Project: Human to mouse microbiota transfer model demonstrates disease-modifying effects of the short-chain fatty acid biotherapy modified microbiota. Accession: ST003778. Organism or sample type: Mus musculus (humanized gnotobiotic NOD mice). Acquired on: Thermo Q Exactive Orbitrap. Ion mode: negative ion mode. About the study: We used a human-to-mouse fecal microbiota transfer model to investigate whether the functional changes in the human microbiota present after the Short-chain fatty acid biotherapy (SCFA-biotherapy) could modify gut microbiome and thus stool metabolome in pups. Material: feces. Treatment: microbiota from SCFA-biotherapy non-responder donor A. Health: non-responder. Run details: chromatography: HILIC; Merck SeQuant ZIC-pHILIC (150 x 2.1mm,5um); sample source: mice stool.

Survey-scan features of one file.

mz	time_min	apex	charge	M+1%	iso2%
423.2750	4.94	2.6e7	1	24	-
517.3170	4.94	2.4e7	1	36	-
295.6092	4.94	2.3e7	2	34	-
171.1026	4.94	2.0e7	-	-	-
530.2793	4.94	1.3e7	1	29	-
196.0938	4.94	1.2e7	-	-	-
637.3089	4.94	1.1e7	1	35	-
427.2335	4.94	9.1e6	1	22	-
421.2595	4.94	8.1e6	-	-	-
195.0860	4.94	5.3e6	-	-	-
273.1351	4.94	4.7e6	2	18	-
265.1450	4.94	4.0e6	-	-	-
383.2074	4.94	3.6e6	-	-	-
485.2200	4.94	3.6e6	1	42	-
385.2228	4.94	3.5e6	-	-	-
229.1557	4.94	3.1e6	-	-	-
273.1706	4.94	3.0e6	-	-	-
115.0763	4.94	2.9e6	-	-	-
425.2188	4.94	2.7e6	-	-	-
296.6170	4.96	1.6e8	2	31	-
297.6164	4.96	1.9e7	2	24	-
345.2286	4.96	1.2e7	1	21	-
359.2072	4.96	1.1e7	1	22	-
194.0782	4.96	8.2e6	2	24	-
172.1111	4.96	6.6e6	-	-	-
389.1649	4.96	5.8e6	-	-	-
379.2131	4.96	4.2e6	1	33	-
547.2779	4.96	4.0e6	-	-	-
540.2558	4.96	3.8e6	-	-	-
423.1767	4.96	3.6e6	-	-	-
341.1967	4.96	3.3e6	-	-	-
349.2016	4.96	3.2e6	-	-	-
357.1914	4.96	2.7e6	-	-	-
317.1968	4.96	2.6e6	-	-	-
594.2409	4.97	1.4e7	1	32	17
487.2367	4.97	1.1e7	1	29	11
361.2232	4.97	9.4e6	1	17	-
389.1927	4.97	5.0e6	1	40	-
381.2280	4.97	3.8e6	1	31	-
349.1406	4.97	3.3e6	-	-	-
295.1303	4.97	2.9e6	-	-	-
232.1138	4.97	2.7e6	2	40	-
289.1117	5.00	5.2e6	-	-	-
371.2196	5.02	2.5e6	-	-	-
285.1707	5.19	8.4e6	1	19	-
251.0562	5.25	3.7e6	1	14	-
227.1289	5.26	4.3e6	-	-	-
241.0866	5.31	3.2e6	1	17	-
287.1864	5.32	8.0e6	1	17	-
112.9855	6.01	2.5e8	1	2	1
174.9858	6.01	6.3e6	1	4	-
264.0876	6.04	3.5e6	-	-	-
271.0612	6.05	9.9e6	-	-	-
269.0456	6.07	2.1e7	1	17	-
253.0506	6.10	3.8e6	-	-	-
282.1383	6.49	2.5e6	-	-	-
106.0409	7.38	6.4e6	-	-	-
284.1480	7.40	6.7e6	-	-	-
567.2991	7.41	1.1e7	-	-	-
293.1757	7.43	2.8e6	1	24	-
568.3023	7.46	3.8e6	1	29	8
269.0455	7.47	1.7e7	1	18	-
323.1244	7.47	3.0e6	2	31	-
249.6512	7.49	8.3e6	-	-	-
298.1331	7.49	3.2e6	2	40	-
271.0612	7.50	1.1e7	1	17	-
377.1966	7.50	1.1e7	1	24	-
515.3001	7.50	7.0e6	1	32	-
611.2559	7.50	4.6e6	1	29	18
305.1246	7.52	1.4e8	2	32	-
114.9362	7.53	3.9e6	-	-	-
179.0348	7.55	4.1e6	-	-	-
237.1243	7.56	3.3e6	1	14	-
513.3288	7.58	8.3e6	1	30	-
451.3279	7.58	8.1e6	1	29	-
739.4970	7.58	3.7e6	1	51	-
556.3252	7.58	2.6e6	-	-	-
295.6092	7.59	5.6e7	2	32	-
87.0448	7.59	1.1e7	-	-	-
487.3420	7.59	9.5e6	1	42	-
282.0617	7.59	9.5e6	1	18	-
225.1608	7.59	9.0e6	1	14	-
502.3255	7.59	8.8e6	-	-	-
288.0881	7.59	7.6e6	-	-	-
337.0387	7.59	6.5e6	-	-	-
319.0741	7.59	5.9e6	-	-	-
272.0603	7.59	4.7e6	-	-	-
393.0823	7.59	4.5e6	-	-	-
194.0781	7.59	4.5e6	-	-	-
265.1449	7.59	4.0e6	-	-	-
351.0391	7.59	3.6e6	-	-	-
171.1025	7.59	3.6e6	-	-	-
504.1775	7.59	2.7e6	-	-	-
296.6168	7.61	1.1e9	2	31	-
297.6162	7.61	1.3e8	2	27	-
594.2407	7.61	5.5e7	1	31	-
232.0284	7.61	2.6e7	1	10	-
517.3165	7.61	2.1e7	1	32	12
253.0508	7.61	1.3e7	1	18	-
222.0914	7.61	9.6e6	-	-	-
257.0818	7.61	8.1e6	-	-	-
304.6147	7.61	6.2e6	-	-	-
421.2590	7.61	3.6e6	-	-	-
210.0771	7.61	2.8e6	-	-	-
228.0512	7.61	2.6e6	-	-	-
269.0667	7.63	7.7e7	1	14	-
514.2836	7.63	5.3e7	1	28	-
329.1031	7.63	4.3e7	1	26	-
239.0561	7.63	3.5e7	1	10	-
438.2622	7.63	3.5e7	1	28	-
452.2779	7.63	1.5e7	1	30	-
121.0407	7.63	1.4e7	-	-	-
424.2466	7.63	6.4e6	-	-	-
405.2647	7.63	5.2e6	-	-	-
310.0932	7.63	5.2e6	-	-	-
581.2784	7.63	4.2e6	-	-	-
503.3353	7.63	3.6e6	-	-	-
151.0400	7.63	3.3e6	-	-	-
341.0874	7.63	3.2e6	-	-	-
565.2833	7.63	3.0e6	-	-	-
317.1375	7.63	2.9e6	-	-	-
367.2488	7.63	2.9e6	-	-	-
395.0976	7.63	2.6e6	-	-	-
150.9892	7.63	2.6e6	-	-	-
378.1189	7.63	2.5e6	-	-	-
283.1462	7.64	2.8e8	2	36	-
407.2800	7.64	1.1e8	1	29	4
250.1574	7.64	6.0e7	2	31	-
257.1472	7.64	5.3e7	2	33	-
249.1496	7.64	5.3e7	2	37	-
290.1362	7.64	4.1e7	2	30	-
567.2994	7.64	3.9e7	1	35	9
282.1384	7.64	2.8e7	2	33	-
271.0826	7.64	2.6e7	-	-	-
501.3217	7.64	2.4e7	-	-	-
423.2749	7.64	2.4e7	1	28	-
227.1289	7.64	2.1e7	1	14	-
125.0356	7.64	1.8e7	-	-	-
315.1239	7.64	1.8e7	1	22	-
377.1969	7.64	1.4e7	1	28	-
291.1441	7.64	1.4e7	2	32	-
117.0556	7.64	1.2e7	-	-	-
381.2280	7.64	1.1e7	1	20	-
343.2127	7.64	1.0e7	1	19	-
499.3057	7.64	1.0e7	1	40	-
307.0711	7.64	9.7e6	1	34	-
530.2792	7.64	9.4e6	1	33	-
235.1179	7.64	8.9e6	2	43	-
201.1244	7.64	8.8e6	1	18	-
224.0928	7.64	7.8e6	-	-	-
101.0607	7.64	7.7e6	-	-	-
238.1086	7.64	7.3e6	-	-	-
359.2073	7.64	7.0e6	-	-	-
241.0830	7.64	6.6e6	-	-	-
210.1260	7.64	6.5e6	-	-	-
303.1227	7.64	6.0e6	-	-	-
273.1349	7.64	5.2e6	-	-	-
241.0717	7.64	5.1e6	-	-	-
304.1161	7.64	5.0e6	-	-	-
441.1449	7.64	4.9e6	-	-	-
311.1042	7.64	4.9e6	-	-	-
637.3082	7.64	4.9e6	1	49	-
272.1363	7.64	4.8e6	2	35	-
252.0874	7.64	4.7e6	-	-	-
251.0563	7.64	4.7e6	-	-	-
158.0821	7.64	4.6e6	-	-	-
375.1782	7.64	4.6e6	1	26	-
260.1142	7.64	4.6e6	-	-	-
325.0926	7.64	4.5e6	-	-	-
379.2127	7.64	4.4e6	-	-	-
427.2331	7.64	4.4e6	-	-	-
149.0278	7.64	4.3e6	-	-	-
345.2280	7.64	4.2e6	-	-	-
198.0771	7.64	4.2e6	-	-	-
289.1285	7.64	3.7e6	-	-	-
268.0835	7.64	3.7e6	-	-	-
389.1923	7.64	3.6e6	-	-	-
234.0771	7.64	3.6e6	-	-	-
236.0584	7.64	3.6e6	-	-	-
127.0399	7.64	3.5e6	-	-	-
113.0244	7.64	3.5e6	-	-	-
234.1098	7.64	3.5e6	-	-	-
379.2487	7.64	3.5e6	-	-	-
251.1126	7.64	3.5e6	-	-	-
201.0405	7.64	3.4e6	-	-	-
303.6070	7.64	3.3e6	-	-	-
319.5759	7.64	3.3e6	-	-	-
228.0877	7.64	3.2e6	-	-	-
349.2015	7.64	3.2e6	-	-	-
254.1033	7.64	3.1e6	-	-	-
237.0406	7.64	3.0e6	-	-	-
231.0513	7.64	3.0e6	-	-	-
245.5648	7.64	2.9e6	-	-	-
322.0932	7.64	2.9e6	-	-	-
308.1143	7.64	2.8e6	-	-	-
270.0979	7.64	2.8e6	-	-	-
540.2559	7.64	2.8e6	-	-	-
263.0706	7.64	2.8e6	-	-	-
355.1027	7.64	2.7e6	-	-	-
195.0768	7.64	2.6e6	-	-	-
200.0929	7.64	2.6e6	-	-	-
159.0299	7.64	2.6e6	-	-	-
592.2253	7.64	2.6e6	-	-	-
396.1297	7.64	2.6e6	-	-	-
289.1115	7.64	2.5e6	-	-	-
243.1148	7.66	1.2e8	2	26	-
258.1549	7.66	5.8e7	2	36	-
121.0294	7.66	3.8e7	1	9	-
264.0876	7.66	2.1e7	1	15	-
242.1069	7.66	1.3e7	2	20	-
285.1707	7.66	1.3e7	1	22	-
287.0774	7.66	1.0e7	-	-	-
267.0510	7.66	8.9e6	-	-	-
361.2231	7.66	7.8e6	1	21	-
189.0402	7.66	7.1e6	-	-	-
256.1191	7.66	6.0e6	-	-	-
227.0562	7.66	6.0e6	-	-	-
196.0937	7.66	5.9e6	-	-	-
253.0714	7.66	5.9e6	-	-	-
294.0981	7.66	5.9e6	-	-	-
273.0619	7.66	4.7e6	-	-	-
223.0613	7.66	4.3e6	-	-	-
393.1927	7.66	3.8e6	-	-	-
325.1407	7.66	3.6e6	-	-	-
278.0671	7.66	3.5e6	-	-	-
194.0488	7.66	3.3e6	-	-	-
305.0880	7.66	3.3e6	-	-	-
172.0615	7.66	3.1e6	-	-	-
166.0509	7.66	3.1e6	-	-	-
215.0487	7.66	3.0e6	-	-	-
222.5932	7.66	3.0e6	-	-	-
209.0458	7.66	3.0e6	-	-	-
301.1074	7.66	2.8e6	-	-	-
295.0823	7.66	2.7e6	-	-	-
203.0834	7.66	2.7e6	-	-	-
213.0769	7.66	2.7e6	-	-	-
247.1187	7.66	2.6e6	-	-	-
181.0507	7.66	2.6e6	-	-	-
169.0505	7.66	2.5e6	-	-	-
207.0861	7.66	2.5e6	-	-	-
235.0279	7.66	2.5e6	-	-	-
287.1863	7.67	2.8e7	1	20	-
87.0450	7.67	2.7e7	1	8	-
185.0454	7.67	2.5e7	1	8	-
229.0716	7.67	1.4e7	1	10	-
257.0668	7.67	7.6e6	-	-	-
184.0615	7.67	6.3e6	-	-	-
196.0615	7.67	6.1e6	1	19	-
220.0617	7.67	5.9e6	1	24	-
195.0662	7.67	5.4e6	-	-	-
245.0672	7.67	4.7e6	-	-	-
199.0612	7.67	4.1e6	-	-	-
351.2172	7.67	4.1e6	-	-	-
198.0407	7.67	3.7e6	-	-	-
323.0763	7.67	3.6e6	-	-	-
211.0612	7.67	3.3e6	-	-	-
217.0717	7.67	3.2e6	-	-	-
238.0725	7.67	2.9e6	-	-	-
413.1132	7.67	2.5e6	-	-	-
172.1105	7.67	2.5e6	-	-	-
223.1085	7.67	2.5e6	-	-	-
225.0406	7.67	2.5e6	-	-	-
215.0573	7.69	9.1e6	-	-	-
596.2400	7.69	7.2e6	-	-	-
203.0561	7.69	5.5e6	-	-	-
187.0611	7.69	4.0e6	-	-	-
303.0724	7.69	2.7e6	-	-	-
179.0019	7.69	2.5e6	-	-	-
212.0563	7.69	2.5e6	-	-	-
487.2367	7.70	2.8e7	1	28	8
313.1081	7.70	2.4e7	1	18	-
253.1305	7.72	1.4e7	1	12	-
233.0667	7.72	2.6e6	-	-	-
197.0455	7.73	3.5e6	-	-	-
138.0560	7.75	3.3e6	-	-	-
193.0505	7.76	1.5e7	1	10	-
180.0336	7.81	4.2e6	-	-	-
205.0716	7.81	2.8e6	-	-	-
287.0562	7.84	1.6e7	1	16	4
431.1191	7.88	5.4e6	1	21	-
165.0556	7.90	8.7e7	1	10	1
121.0658	7.91	4.5e6	1	9	-
173.0455	7.91	4.0e6	1	7	-
122.0247	7.93	5.8e6	1	7	-
181.0176	7.96	3.2e6	-	-	-
157.0618	7.97	1.6e7	1	6	-
331.1186	8.03	5.8e6	-	-	-
190.0509	8.05	7.4e7	1	12	1
226.0721	8.05	6.9e6	-	-	-
146.0611	8.06	4.6e6	-	-	-
229.0717	8.08	1.0e7	-	-	-
298.0695	8.08	2.8e6	-	-	-
215.0561	8.09	8.0e6	1	10	-
156.0666	8.11	6.5e6	-	-	-
209.0125	8.13	3.3e6	-	-	-
264.0877	8.17	4.1e6	1	21	-
613.3887	8.17	3.5e6	1	39	-
311.1244	8.17	2.5e6	1	15	-
224.0565	8.19	6.4e6	1	11	-
161.0455	8.31	2.9e7	1	7	-
204.0666	8.34	7.8e6	-	-	-
216.0876	8.34	6.7e6	-	-	-
165.0556	8.37	7.6e6	1	7	-
159.0298	8.44	6.8e6	1	7	-
222.0441	8.46	3.1e6	1	8	-
184.0615	8.49	3.1e6	-	-	-
254.0698	8.51	6.9e6	1	10	-
259.0823	8.51	3.5e6	1	12	-
171.0299	8.52	5.0e6	1	9	-
236.0564	8.55	2.3e7	1	12	1
231.0509	8.57	1.9e7	1	10	2
188.0352	8.61	9.9e6	1	16	-
199.0612	8.61	9.5e6	1	11	-
144.0453	8.63	2.8e6	-	-	-
234.0441	8.66	6.8e6	1	10	4
164.9862	8.69	8.1e6	1	4	5
143.0462	8.69	7.7e6	-	-	-
177.0227	8.76	3.3e6	1	7	6
168.0666	8.84	2.9e6	1	8	-
161.0455	8.86	3.4e7	1	7	1
181.0506	8.86	1.0e7	1	10	-
163.0611	8.86	1.0e7	-	-	-
220.1012	8.86	7.4e6	1	11	5
173.0818	8.90	6.1e6	-	-	-
221.0666	8.90	2.9e6	-	-	-
225.0074	8.95	7.1e6	1	7	-
177.0404	9.05	4.1e6	1	8	-
330.1144	9.07	4.4e6	2	38	-
206.9968	9.10	2.1e7	1	7	5
228.0335	9.10	6.9e6	-	-	-
124.0403	9.13	2.5e6	-	-	-
597.1458	9.32	4.1e6	1	29	7
166.0179	9.34	2.0e7	1	4	5
251.0785	9.36	5.1e6	1	10	-
276.0736	9.37	2.5e6	-	-	-
110.9756	9.39	4.1e6	-	-	-
199.0612	9.40	2.8e6	1	11	-
307.0822	9.42	4.9e6	-	-	-
212.0564	9.42	2.9e6	-	-	-
181.0506	9.49	2.3e7	1	10	-
196.0284	9.51	4.5e6	1	6	6
159.0298	9.52	2.5e6	-	-	-
185.0455	9.55	8.0e6	1	9	-
329.1029	9.61	6.2e6	1	20	-
187.0723	9.64	3.6e6	1	7	-
254.0670	9.67	1.2e7	1	14	-
154.0509	9.73	7.8e6	1	8	-
216.0511	9.73	3.3e6	-	-	-
269.1256	9.75	8.1e6	1	12	4
172.0615	9.77	8.6e6	-	-	-
243.0620	9.84	2.8e6	1	10	-
194.9968	9.87	5.4e6	-	-	-
111.0199	9.89	7.0e6	1	6	-
164.0716	9.90	1.5e7	1	10	-
272.0773	9.92	2.5e6	-	-	-
89.0243	9.99	5.2e6	-	-	-
253.1193	9.99	4.6e6	1	12	-
265.1192	10.02	2.5e6	1	18	-
206.9967	10.04	7.5e7	1	7	5
332.0775	10.11	3.1e6	-	-	-
135.0312	10.19	2.5e6	1	7	-
211.0281	10.23	3.9e7	1	7	5
259.0822	10.31	2.9e6	-	-	-
172.0073	10.36	3.3e6	-	-	-
225.0073	10.39	4.3e7	1	7	4
270.0980	10.43	2.7e6	1	12	-
194.0458	10.45	3.8e6	1	9	-
128.0352	10.48	7.2e6	1	6	-
173.0567	10.48	2.6e6	-	-	-
152.0022	10.51	4.8e6	-	-	-
364.1510	10.51	3.2e6	1	22	-
313.1519	10.52	7.9e6	1	15	3
130.0872	10.54	1.6e7	1	6	-
137.1044	10.54	5.1e6	-	-	-
202.0720	10.55	1.1e7	1	8	-
323.0981	10.55	7.7e6	1	14	-
287.0772	10.55	3.7e6	-	-	-
139.0512	10.60	3.1e6	1	9	-
161.0454	10.64	3.8e6	1	12	-
187.0974	10.64	2.8e6	-	-	-
277.0928	10.66	3.1e6	-	-	-
341.1467	10.69	3.9e6	-	-	-
139.0400	10.73	4.5e6	1	9	-
206.0252	10.75	3.3e6	-	-	-
206.0139	10.76	2.9e6	-	-	-
206.0456	10.80	4.0e8	1	11	1
227.0229	10.80	5.9e7	1	27	4
162.0559	10.80	1.6e7	-	-	-
413.0985	10.80	4.7e6	1	26	-
163.0611	10.81	2.0e7	-	-	-
191.0018	10.83	8.5e6	1	8	6
269.0663	10.83	6.5e6	1	23	-
135.0311	10.83	6.0e6	1	7	-
206.0660	10.83	3.5e6	-	-	-
245.0486	10.84	4.0e6	1	13	11
267.0734	10.86	3.3e7	1	11	2
152.0312	10.86	1.0e7	2	15	-
305.0700	10.87	1.9e7	1	14	5
266.0894	10.92	3.9e6	-	-	-
305.1253	10.92	2.7e6	1	11	-
